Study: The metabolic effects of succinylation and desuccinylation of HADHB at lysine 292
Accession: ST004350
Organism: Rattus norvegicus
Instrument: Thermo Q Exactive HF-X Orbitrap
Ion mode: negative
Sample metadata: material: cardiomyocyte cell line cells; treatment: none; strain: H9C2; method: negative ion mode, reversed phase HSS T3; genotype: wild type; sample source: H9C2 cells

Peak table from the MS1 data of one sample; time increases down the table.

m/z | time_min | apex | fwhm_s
240.0845 | 1.96 | 8.7e5 | 7
420.0655 | 1.96 | 6.1e5 | 9
112.9982 | 1.96 | 5.4e5 | 21
453.9780 | 1.96 | 5.2e5 | 6
336.0167 | 1.96 | 4.9e5 | 5
156.9312 | 1.96 | 4.6e5 | 6
278.0578 | 1.97 | 2.9e6 | 8
405.1648 | 1.97 | 9.2e5 | 5
437.2136 | 1.99 | 1.9e6 | 7
436.0374 | 1.99 | 1.0e6 | 10
334.0202 | 1.99 | 1.0e6 | 7
458.1769 | 1.99 | 5.4e5 | 5
708.1266 | 1.99 | 5.1e5 | 7
223.0296 | 1.99 | 4.4e5 | 10
213.1488 | 1.99 | 4.4e5 | 15
146.0808 | 2.00 | 4.1e6 | 9
458.0201 | 2.00 | 1.7e6 | 8
524.9289 | 2.00 | 1.2e6 | 57
398.0162 | 2.00 | 6.6e5 | 12
322.0879 | 2.00 | 5.5e5 | 6
185.0443 | 2.00 | 4.2e5 | 8
396.0207 | 2.01 | 1.6e6 | 10
459.1953 | 2.01 | 1.1e6 | 8
382.1086 | 2.01 | 9.4e5 | 9
339.0639 | 2.01 | 8.8e5 | 8
358.0642 | 2.01 | 6.2e5 | 7
253.2173 | 2.01 | 5.2e5 | 29
132.8666 | 2.02 | 7.6e5 | 36
245.1138 | 2.04 | 5.7e5 | 8
192.0224 | 2.04 | 5.3e5 | 10
169.0496 | 2.04 | 5.1e5 | 15
88.0424 | 2.04 | 4.6e5 | 10
330.1159 | 2.04 | 4.5e5 | 10
96.9758 | 2.05 | 1.4e6 | 13
215.1982 | 2.05 | 4.6e5 | 25
198.9747 | 2.06 | 9.1e5 | 28
177.0398 | 2.06 | 5.7e5 | 37
144.0291 | 2.07 | 4.3e5 | 14
174.9459 | 2.07 | 4.3e5 | 21
80.9640 | 2.09 | 5.1e5 | 22
143.0203 | 2.10 | 5.6e5 | 25
152.0014 | 2.11 | 5.3e5 | 22
110.0348 | 2.11 | 4.8e5 | 37
127.0003 | 2.11 | 4.6e5 | 22
109.0395 | 2.12 | 2.2e6 | 16
176.0376 | 2.12 | 1.5e6 | 13
132.0481 | 2.12 | 6.9e5 | 7
121.0385 | 2.12 | 6.3e5 | 18
141.0288 | 2.12 | 6.1e5 | 10
272.4408 | 2.12 | 5.8e5 | 12
253.0921 | 2.12 | 4.7e5 | 10
242.2201 | 2.12 | 4.0e5 | 5
179.0379 | 2.14 | 5.2e6 | 14
106.0398 | 2.14 | 2.9e6 | 13
197.0486 | 2.14 | 1.6e6 | 18
390.1340 | 2.14 | 1.5e6 | 10
225.9942 | 2.14 | 7.9e5 | 8
92.0242 | 2.14 | 7.4e5 | 11
136.0505 | 2.14 | 6.8e5 | 7
91.0288 | 2.14 | 6.0e5 | 4
122.0353 | 2.14 | 5.5e5 | 5
94.0287 | 2.14 | 4.8e5 | 16
96.9791 | 2.14 | 4.6e5 | 8
199.0184 | 2.14 | 4.6e5 | 6
169.0607 | 2.14 | 4.1e5 | 10
143.0341 | 2.15 | 1.8e6 | 189
714.2960 | 2.15 | 1.7e6 | 5
356.6430 | 2.15 | 1.4e6 | 4
180.0153 | 2.15 | 1.1e6 | 7
169.0498 | 2.15 | 4.6e5 | 6
155.0454 | 2.16 | 1.0e6 | 10
470.1405 | 2.16 | 9.0e5 | 7
107.0241 | 2.16 | 7.4e5 | 19
127.0502 | 2.16 | 5.8e5 | 59
312.0985 | 2.16 | 5.1e5 | 14
148.0505 | 2.16 | 4.8e5 | 8
282.0466 | 2.19 | 7.1e5 | 5
175.0610 | 2.19 | 5.1e5 | 7
386.0321 | 2.20 | 2.4e6 | 9
230.0954 | 2.20 | 1.8e6 | 10
372.1185 | 2.20 | 1.6e6 | 8
559.1775 | 2.20 | 1.2e6 | 6
348.0751 | 2.20 | 1.1e6 | 10
320.1269 | 2.20 | 1.0e6 | 7
224.1079 | 2.20 | 1.0e6 | 5
327.0661 | 2.20 | 8.5e5 | 6
240.1030 | 2.20 | 7.7e5 | 5
410.0736 | 2.20 | 7.4e5 | 12
113.0595 | 2.20 | 6.9e5 | 22
426.0528 | 2.20 | 6.4e5 | 10
199.0967 | 2.20 | 5.5e5 | 28
383.5077 | 2.20 | 5.1e5 | 4
507.9911 | 2.20 | 4.9e5 | 7
438.2092 | 2.21 | 1.3e6 | 4
147.0963 | 2.21 | 1.1e6 | 6
324.0297 | 2.21 | 1.0e6 | 7
416.2278 | 2.21 | 9.8e5 | 3
265.0654 | 2.21 | 9.6e5 | 7
388.0275 | 2.21 | 8.2e5 | 10
289.1109 | 2.21 | 7.0e5 | 9
